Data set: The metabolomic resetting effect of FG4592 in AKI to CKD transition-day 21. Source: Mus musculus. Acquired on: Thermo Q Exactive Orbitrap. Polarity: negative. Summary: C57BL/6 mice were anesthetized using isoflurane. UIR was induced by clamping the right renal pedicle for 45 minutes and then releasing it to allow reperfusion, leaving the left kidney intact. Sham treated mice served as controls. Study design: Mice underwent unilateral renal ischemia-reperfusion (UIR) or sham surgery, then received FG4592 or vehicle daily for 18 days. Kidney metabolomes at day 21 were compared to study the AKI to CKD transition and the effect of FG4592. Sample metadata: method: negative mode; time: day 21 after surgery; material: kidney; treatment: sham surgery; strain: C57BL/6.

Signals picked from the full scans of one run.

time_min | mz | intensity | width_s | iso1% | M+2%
13.61 | 257.213 | 6.1e4 | 32 | - | -
13.64 | 194.082 | 4.4e5 | 5 | - | -
13.64 | 485.093 | 2.0e5 | 36 | - | -
13.64 | 539.076 | 2.0e5 | 42 | - | -
13.64 | 146.024 | 1.4e5 | 35 | - | -
13.64 | 492.319 | 9.1e4 | 8 | - | -
13.64 | 196.984 | 7.4e4 | 29 | - | -
13.64 | 775.549 | 7.3e4 | 26 | - | -
13.64 | 189.041 | 4.3e4 | 22 | - | -
13.67 | 198.032 | 3.5e5 | 164 | - | -
13.67 | 522.264 | 2.7e5 | 9 | - | -
13.67 | 535.305 | 1.5e5 | 8 | - | -
13.67 | 170.045 | 6.1e4 | 14 | - | -
13.67 | 165.030 | 4.4e4 | 14 | - | -
13.69 | 371.067 | 3.5e5 | 9 | - | -
13.69 | 157.900 | 6.7e4 | 25 | - | -
13.69 | 91.842 | 6.7e4 | 31 | - | -
13.69 | 143.070 | 5.7e4 | 9 | - | -
13.72 | 686.332 | 2.4e5 | 11 | - | -
13.72 | 398.271 | 2.3e5 | 6 | - | -
13.72 | 435.252 | 1.2e5 | 6 | - | -
13.72 | 127.050 | 6.6e4 | 28 | - | -
13.72 | 216.013 | 6.4e4 | 8 | - | -
13.72 | 558.334 | 6.4e4 | 14 | - | -
13.72 | 831.661 | 5.4e4 | 6 | - | -
13.72 | 462.258 | 5.4e4 | 19 | - | -
13.75 | 418.297 | 4.5e5 | 6 | - | -
13.75 | 357.123 | 3.7e5 | 6 | - | -
13.75 | 295.228 | 3.4e5 | 8 | - | -
13.75 | 121.003 | 2.7e5 | 101 | - | -
13.75 | 311.118 | 1.9e5 | 6 | - | -
13.75 | 139.014 | 1.3e5 | 140 | - | -
13.75 | 359.296 | 1.1e5 | 20 | - | -
13.75 | 99.007 | 7.6e4 | 43 | - | -
13.75 | 877.579 | 6.2e4 | 16 | - | -
13.75 | 110.035 | 6.2e4 | 26 | - | -
13.75 | 139.050 | 6.1e4 | 32 | - | -
13.75 | 881.521 | 5.9e4 | 17 | - | -
13.75 | 227.129 | 5.7e4 | 20 | - | -
13.77 | 662.333 | 4.4e5 | 6 | - | -
13.77 | 351.185 | 4.2e5 | 9 | - | -
13.77 | 374.271 | 2.6e5 | 6 | - | -
13.77 | 216.853 | 1.7e5 | 22 | - | -
13.77 | 186.113 | 8.2e4 | 29 | - | -
13.77 | 256.072 | 8.2e4 | 22 | - | -
13.77 | 138.001 | 7.8e4 | 45 | - | -
13.77 | 135.049 | 7.5e4 | 56 | - | -
13.77 | 257.070 | 7.1e4 | 46 | - | -
13.80 | 404.130 | 8.2e4 | 38 | - | -
13.80 | 159.938 | 7.4e4 | 35 | - | -
13.80 | 835.573 | 3.9e4 | 11 | - | -
13.82 | 461.099 | 4.5e5 | 37 | 38 | 26
13.82 | 656.321 | 3.2e5 | 9 | - | -
13.82 | 151.014 | 1.9e5 | 42 | - | -
13.82 | 339.233 | 1.9e5 | 31 | 36 | -
13.82 | 232.925 | 1.1e5 | 22 | - | -
13.82 | 776.548 | 1.1e5 | 32 | - | -
13.82 | 585.082 | 1.0e5 | 25 | - | -
13.82 | 114.018 | 7.7e4 | 29 | - | -
13.82 | 501.057 | 5.7e4 | 9 | - | -
13.82 | 183.075 | 5.5e4 | 23 | - | -
13.82 | 838.590 | 4.7e4 | 14 | - | -
13.85 | 165.934 | 3.9e5 | 29 | - | -
13.85 | 481.333 | 3.1e5 | 14 | - | -
13.85 | 830.594 | 2.3e5 | 52 | - | -
13.85 | 131.089 | 2.1e5 | 131 | - | -
13.85 | 562.316 | 1.9e5 | 6 | - | -
13.85 | 267.233 | 1.6e5 | 19 | - | -
13.85 | 554.384 | 1.4e5 | 20 | - | -
13.85 | 774.547 | 1.4e5 | 40 | - | -
13.85 | 133.998 | 1.4e5 | 96 | - | -
13.85 | 208.097 | 1.2e5 | 12 | - | -
13.85 | 375.185 | 1.1e5 | 19 | - | -
13.85 | 380.274 | 1.0e5 | 25 | - | -
13.85 | 707.388 | 9.5e4 | 9 | - | -
13.85 | 554.347 | 8.3e4 | 16 | - | -
13.85 | 171.102 | 8.1e4 | 129 | - | -
13.85 | 586.329 | 8.1e4 | 12 | - | -
13.85 | 909.549 | 5.6e4 | 20 | - | -
13.85 | 118.931 | 5.2e4 | 14 | - | -
13.88 | 624.226 | 3.8e5 | 8 | - | -
13.88 | 92.673 | 2.0e5 | 12 | - | -
13.88 | 546.282 | 1.6e5 | 6 | - | -
13.88 | 233.154 | 1.5e5 | 11 | - | -
13.88 | 351.255 | 1.5e5 | 11 | - | -
13.88 | 493.358 | 9.6e4 | 15 | - | -
13.88 | 115.058 | 7.4e4 | 38 | - | -
13.88 | 786.529 | 5.6e4 | 22 | - | -
13.90 | 804.573 | 4.1e5 | 45 | - | -
13.90 | 632.322 | 3.7e5 | 9 | 32 | -
13.90 | 742.542 | 3.5e5 | 46 | - | -
13.90 | 293.213 | 2.5e5 | 6 | - | -
13.90 | 747.568 | 2.3e5 | 62 | 49 | -
13.90 | 816.541 | 2.0e5 | 48 | - | -
13.90 | 109.998 | 1.9e5 | 65 | - | -
13.90 | 437.268 | 1.8e5 | 9 | - | -
13.90 | 876.574 | 1.3e5 | 34 | - | -
13.90 | 141.029 | 1.2e5 | 320 | - | -
13.90 | 905.605 | 9.6e4 | 14 | - | -
13.90 | 118.014 | 9.5e4 | 29 | - | -
